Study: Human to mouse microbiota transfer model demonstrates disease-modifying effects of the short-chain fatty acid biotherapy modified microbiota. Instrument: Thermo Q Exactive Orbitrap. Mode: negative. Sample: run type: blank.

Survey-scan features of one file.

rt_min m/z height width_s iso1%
27.56 274.1813 2.6e5 19 -
27.56 239.0674 2.0e5 14 -
27.56 167.0349 1.8e5 22 -
27.57 489.3030 1.2e6 45 28
27.57 473.3104 5.9e5 69 29
27.57 495.3228 4.5e5 21 -
27.57 233.1545 3.5e5 29 -
27.57 353.2007 2.0e5 33 -
27.57 198.0594 1.8e5 11 -
27.57 172.9874 1.8e5 12 -
27.59 451.3284 1.5e7 60 28
27.59 106.0409 5.0e6 3 5
27.59 109.0406 1.1e6 4 -
27.59 107.0362 9.6e5 4 -
27.59 136.0515 7.9e5 4 -
27.59 265.1476 7.1e5 33 -
27.59 163.0623 5.9e5 6 -
27.59 132.0566 5.9e5 4 -
27.59 145.0517 5.3e5 4 -
27.59 91.0300 5.3e5 6 -
27.59 120.0565 3.8e5 6 -
27.59 124.0514 3.7e5 6 -
27.59 110.0359 3.4e5 7 -
27.59 138.0671 3.1e5 6 -
27.59 175.0623 2.9e5 6 -
27.59 269.2484 2.8e5 23 -
27.59 108.0205 2.8e5 6 -
27.59 159.0674 2.6e5 6 -
27.59 161.0459 2.6e5 37 -
27.59 171.0670 2.5e5 4 -
27.59 157.0513 2.2e5 6 -
27.59 311.1688 2.0e5 32 -
27.59 186.0781 1.9e5 5 -
27.59 147.0675 1.9e5 18 -
27.60 677.4960 5.9e6 64 42
27.60 740.4988 3.5e6 73 29
27.60 96.9599 3.3e5 22 -
27.60 299.2592 2.2e5 35 -
27.60 129.0556 1.6e5 36 -
27.62 488.3086 9.2e5 41 -
27.63 103.0400 3.0e5 114 -
27.63 271.2279 2.4e5 41 -
27.63 263.1293 1.8e5 29 -
27.66 761.4775 3.9e5 70 52
27.66 699.4777 3.2e5 60 -
27.69 717.4825 1.8e5 31 -
27.79 106.0410 1.5e6 5 -
27.79 107.0362 3.4e5 4 -
27.79 94.9928 2.1e5 11 -
27.83 248.9732 1.9e5 25 -
27.86 106.0409 1.7e6 4 -
27.86 109.0406 3.8e5 4 -
27.86 107.0362 3.7e5 5 -
27.86 132.0566 2.4e5 4 -
27.86 136.0516 2.3e5 9 -
27.91 312.9144 1.8e5 29 -
28.02 536.2916 4.2e5 52 -
28.06 334.8961 3.4e5 29 -
28.06 400.8675 2.5e5 29 -
28.08 535.2883 1.4e6 56 -
28.08 537.2872 5.0e5 57 -
28.16 106.0409 2.9e6 4 -
28.16 107.0362 5.9e5 6 -
28.16 109.0406 5.1e5 4 -
28.16 145.0516 2.7e5 4 -
28.16 132.0566 2.4e5 6 -
28.16 91.0300 2.4e5 4 -
28.16 131.0357 2.3e5 4 -
28.16 122.0360 1.7e5 5 -
28.16 120.0566 1.7e5 6 -
28.16 171.0672 1.7e5 6 -
28.16 148.0516 1.7e5 6 -
28.26 713.4732 3.2e5 76 -
28.26 715.4725 1.9e5 21 -
28.26 204.9992 1.9e5 20 -
28.28 253.0099 4.5e6 21 21
28.28 515.3279 2.9e6 76 18
28.28 123.9019 9.7e5 40 -
28.28 204.3334 8.7e5 26 30
28.28 507.0267 5.5e5 21 27
28.28 531.2547 4.4e5 23 28
28.28 213.0315 2.5e5 14 -
28.28 267.0253 2.5e5 17 -
28.28 127.8972 2.0e5 21 -
28.30 254.0083 4.0e5 19 28
28.34 288.1564 4.1e5 36 -
28.37 106.0410 1.3e6 4 -
28.37 114.9362 9.7e5 94 -
28.39 116.9344 4.5e5 101 -
28.39 307.0041 3.7e5 23 -
28.43 93.0345 1.7e5 21 -
28.61 106.0409 1.0e6 7 -
28.61 107.0361 2.0e5 7 -
28.61 132.0566 1.8e5 7 -
28.67 150.0018 1.4e6 18 9
28.83 167.9316 3.4e5 65 -
28.85 96.9696 2.0e5 8 -
28.86 106.0410 1.5e6 15 5
28.86 109.0406 3.0e5 16 -
28.86 107.0362 2.6e5 10 -
28.86 132.0566 1.9e5 16 -
28.96 146.9658 1.7e6 86 -
29.30 107.0362 1.9e5 5 -
30.03 96.9697 2.5e5 140 -
30.50 132.0566 2.0e5 8 -
31.38 96.9696 1.9e5 15 -
31.59 96.9696 2.0e5 8 -
31.73 96.9696 1.8e5 11 -
31.85 96.9696 1.8e5 5 -
